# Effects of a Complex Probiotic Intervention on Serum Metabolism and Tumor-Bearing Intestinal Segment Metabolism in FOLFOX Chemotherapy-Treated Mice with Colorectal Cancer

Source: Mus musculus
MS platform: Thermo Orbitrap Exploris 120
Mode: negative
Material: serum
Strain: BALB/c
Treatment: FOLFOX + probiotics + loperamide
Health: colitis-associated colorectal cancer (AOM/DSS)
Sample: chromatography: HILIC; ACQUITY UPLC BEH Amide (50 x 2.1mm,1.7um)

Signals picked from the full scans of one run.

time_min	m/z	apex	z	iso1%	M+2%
2.81	352.124	9.2e4	-	-	-
2.81	112.015	9.1e4	-	-	-
2.81	192.029	8.8e4	-	-	-
2.81	124.040	8.5e4	-	-	-
2.81	337.053	8.1e4	-	-	-
2.81	114.019	8.1e4	-	-	-
2.81	261.045	7.8e4	-	-	-
2.81	313.076	7.7e4	-	-	-
2.81	222.061	7.4e4	-	-	-
2.81	223.019	7.2e4	-	-	-
2.81	422.114	6.9e4	-	-	-
2.81	459.295	6.4e4	-	-	-
2.81	258.981	6.0e4	-	-	-
2.81	153.016	5.9e4	-	-	-
2.81	152.995	5.9e4	-	-	-
2.81	395.115	5.5e4	-	-	-
2.82	129.030	4.8e5	-	-	-
2.82	89.026	4.0e5	-	-	-
2.82	191.019	3.4e5	-	-	-
2.82	254.015	3.4e5	-	-	-
2.82	155.045	2.5e5	-	-	-
2.82	367.134	2.5e5	-	-	-
2.82	292.085	2.3e5	-	-	-
2.82	268.067	1.9e5	-	-	-
2.82	307.083	1.6e5	-	-	-
2.82	89.028	1.6e5	-	-	-
2.82	225.061	1.6e5	-	-	-
2.82	122.975	1.2e5	-	-	-
2.82	297.081	9.7e4	-	-	-
2.82	72.993	9.6e4	-	-	-
2.82	321.079	9.1e4	-	-	-
2.82	396.981	9.0e4	-	-	-
2.82	282.082	8.9e4	-	-	-
2.82	366.138	7.9e4	-	-	-
2.82	186.076	7.0e4	-	-	-
2.82	229.002	6.2e4	-	-	-
2.82	295.066	5.2e4	-	-	-
2.83	550.313	5.7e5	1	27	-
2.83	230.046	4.3e5	-	-	-
2.83	306.032	4.3e5	-	-	-
2.83	147.066	2.9e5	-	-	-
2.83	283.028	2.3e5	-	-	-
2.83	357.108	1.9e5	-	-	-
2.83	162.022	1.7e5	-	-	-
2.83	271.129	1.5e5	-	-	-
2.83	88.004	1.5e5	-	-	-
2.83	314.063	1.5e5	-	-	-
2.83	82.954	1.3e5	-	-	-
2.83	367.143	1.1e5	-	-	-
2.83	509.038	9.5e4	-	-	-
2.83	100.040	8.8e4	-	-	-
2.83	241.118	7.6e4	-	-	-
2.83	84.951	5.4e4	-	-	-
2.83	158.045	4.3e4	-	-	-
2.84	211.000	1.9e6	-	-	-
2.84	201.025	1.2e6	1	13	3
2.84	341.082	7.1e5	1	11	-
2.84	179.107	5.6e5	-	-	-
2.84	103.040	4.9e5	-	-	-
2.84	150.039	2.8e5	-	-	-
2.84	129.019	2.3e5	-	-	-
2.84	157.025	2.3e5	-	-	-
2.84	290.054	2.0e5	-	-	-
2.84	253.092	1.3e5	-	-	-
2.84	313.113	1.1e5	-	-	-
2.84	112.040	1.0e5	-	-	-
2.84	220.995	1.0e5	-	-	-
2.84	113.035	7.4e4	-	-	-
2.84	90.009	4.5e4	-	-	-
2.84	214.832	4.5e4	-	-	-
2.86	223.097	4.8e5	-	-	-
2.86	281.066	2.3e5	-	-	-
2.86	427.125	1.6e5	-	-	-
2.86	248.059	1.3e5	-	-	-
2.86	293.048	8.0e4	-	-	-
2.86	136.862	7.8e4	-	-	-
2.86	443.166	6.6e4	-	-	-
2.87	79.957	1.7e6	-	-	-
2.87	215.103	6.8e5	-	-	-
2.87	646.046	3.1e5	-	-	-
2.87	137.035	3.0e5	-	-	-
2.87	225.087	2.8e5	-	-	-
2.87	346.989	2.6e5	-	-	-
2.87	387.106	1.8e5	-	-	-
2.87	379.067	1.3e5	-	-	-
2.87	328.235	9.1e4	-	-	-
2.87	298.245	5.2e4	-	-	-
2.88	278.980	6.3e5	1	14	-
2.88	896.072	2.9e5	-	-	-
2.88	662.016	2.1e5	-	-	-
2.88	1146.101	1.7e5	1	71	70
2.88	266.018	1.7e5	-	-	-
2.88	948.588	1.5e5	-	-	-
2.88	163.061	1.2e5	-	-	-
2.88	1135.612	1.1e5	2	202	-
2.88	789.029	1.1e5	-	-	-
2.88	329.247	6.8e4	-	-	-
2.88	126.027	5.3e4	-	-	-
2.88	311.294	4.1e4	-	-	-
2.89	999.106	2.0e6	1	47	40
